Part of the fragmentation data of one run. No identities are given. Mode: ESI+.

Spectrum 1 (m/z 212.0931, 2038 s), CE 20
212.0954 100

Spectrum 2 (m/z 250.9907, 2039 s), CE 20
196.9650 66
223.9774 100
241.9884 73
250.9874 60

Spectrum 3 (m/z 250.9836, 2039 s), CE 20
196.9648 53
223.9763 92
241.9885 100
250.9875 47

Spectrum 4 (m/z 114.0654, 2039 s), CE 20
70.0664 100
114.0674 88

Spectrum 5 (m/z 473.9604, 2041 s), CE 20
464.9590 100
473.9605 64

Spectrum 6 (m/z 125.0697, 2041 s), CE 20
84.0450 56
125.0703 100

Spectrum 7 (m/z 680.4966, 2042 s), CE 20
607.3948 16
608.3969 12
663.4583 100
664.4602 57
665.4659 16

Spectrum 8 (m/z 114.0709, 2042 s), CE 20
70.0662 100

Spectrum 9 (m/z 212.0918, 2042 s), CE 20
212.0961 100

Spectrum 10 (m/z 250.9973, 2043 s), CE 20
196.9645 55
223.9771 100
241.9871 72

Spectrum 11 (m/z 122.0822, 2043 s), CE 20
122.0968 100

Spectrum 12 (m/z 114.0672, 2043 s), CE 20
70.0663 49
114.0673 100

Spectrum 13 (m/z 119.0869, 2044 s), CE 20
72.0815 100

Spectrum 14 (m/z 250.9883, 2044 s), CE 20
196.9651 68
223.9764 100
241.9876 77
250.9877 39

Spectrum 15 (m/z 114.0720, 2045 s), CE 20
70.0656 100

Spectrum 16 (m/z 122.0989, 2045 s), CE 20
122.0969 100

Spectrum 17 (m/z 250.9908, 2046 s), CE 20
196.9658 51
223.9775 94
241.9883 100
250.9884 86

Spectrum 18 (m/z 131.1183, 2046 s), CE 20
86.0977 100
131.1178 21

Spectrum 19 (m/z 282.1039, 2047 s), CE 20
73.0288 100
282.1025 75

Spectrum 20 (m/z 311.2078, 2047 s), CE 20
91.0553 100
149.0233 36

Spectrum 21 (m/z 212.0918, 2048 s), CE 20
89.0614 69
212.0949 100

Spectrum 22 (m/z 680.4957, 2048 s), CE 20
607.3939 16
608.3932 9
663.4574 100
664.4582 43
665.4641 15

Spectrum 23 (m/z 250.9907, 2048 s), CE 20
196.9645 77
223.9758 100
241.9880 87
250.9893 62

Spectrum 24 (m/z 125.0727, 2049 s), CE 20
84.0461 48
125.0706 100

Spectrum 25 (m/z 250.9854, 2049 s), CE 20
196.9663 58
223.9770 100
241.9865 95
250.9893 43

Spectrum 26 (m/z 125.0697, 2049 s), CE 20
125.0710 100

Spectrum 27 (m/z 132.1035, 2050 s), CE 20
86.0977 100
89.0722 31

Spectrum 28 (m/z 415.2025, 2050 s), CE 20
119.0864 100

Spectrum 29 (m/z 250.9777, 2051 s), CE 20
196.9654 63
223.9769 100
241.9881 85

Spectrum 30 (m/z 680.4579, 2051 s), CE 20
607.3936 21
663.4559 100
664.4626 52
665.4704 18

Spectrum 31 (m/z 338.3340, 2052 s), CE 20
90.0560 100

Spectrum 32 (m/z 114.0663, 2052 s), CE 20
70.0656 98
114.0667 100

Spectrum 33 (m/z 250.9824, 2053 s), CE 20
196.9651 45
223.9767 100
241.9870 87

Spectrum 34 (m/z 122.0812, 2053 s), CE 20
122.0969 100

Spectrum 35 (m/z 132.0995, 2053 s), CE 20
86.0976 100
89.0731 31

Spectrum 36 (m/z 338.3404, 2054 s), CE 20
90.0563 100
338.3450 64

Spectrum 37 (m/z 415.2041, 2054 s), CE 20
119.0855 100

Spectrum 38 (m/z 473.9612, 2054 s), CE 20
464.9550 61
473.9618 100

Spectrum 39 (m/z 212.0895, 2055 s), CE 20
212.0954 100

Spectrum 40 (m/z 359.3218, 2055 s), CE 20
163.0745 100

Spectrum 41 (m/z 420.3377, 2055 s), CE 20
171.1372 100

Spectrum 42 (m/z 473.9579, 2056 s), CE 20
464.9625 68
473.9622 100

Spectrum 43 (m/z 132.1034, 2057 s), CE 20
86.0974 100

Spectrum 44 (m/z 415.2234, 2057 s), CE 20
119.0855 100
135.0795 23

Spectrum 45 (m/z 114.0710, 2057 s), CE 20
70.0660 67
114.0671 100

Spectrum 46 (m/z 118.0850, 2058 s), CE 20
72.0820 100

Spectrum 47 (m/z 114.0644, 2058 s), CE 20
70.0661 51
114.0666 100

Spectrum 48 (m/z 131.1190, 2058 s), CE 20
86.0975 100

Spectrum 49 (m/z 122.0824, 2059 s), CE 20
122.0962 100

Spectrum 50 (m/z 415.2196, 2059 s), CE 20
119.0856 100

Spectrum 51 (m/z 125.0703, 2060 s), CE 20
84.0447 76
125.0715 100

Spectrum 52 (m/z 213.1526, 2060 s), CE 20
212.0953 100

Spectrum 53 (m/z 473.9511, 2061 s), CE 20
464.9579 100

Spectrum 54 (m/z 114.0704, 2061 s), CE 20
70.0665 60
114.0672 100

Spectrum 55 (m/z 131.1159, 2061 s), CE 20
86.0971 100

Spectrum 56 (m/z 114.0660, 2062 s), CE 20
70.0662 47
114.0666 100

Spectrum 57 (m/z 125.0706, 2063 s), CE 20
84.0460 100

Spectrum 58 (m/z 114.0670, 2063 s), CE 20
70.0661 66
114.0669 100

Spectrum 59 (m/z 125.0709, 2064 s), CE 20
84.0461 52
125.0706 100

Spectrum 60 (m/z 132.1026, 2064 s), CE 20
86.0977 100

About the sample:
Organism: Homo sapiens
Mass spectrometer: Bruker Impact II QqTOF
Material: serum
Method: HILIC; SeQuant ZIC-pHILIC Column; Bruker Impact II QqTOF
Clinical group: compensated NAFLD-related cirrhosis
This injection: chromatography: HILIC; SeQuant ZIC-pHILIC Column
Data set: Cirrhosis-related metabolomics study
Repository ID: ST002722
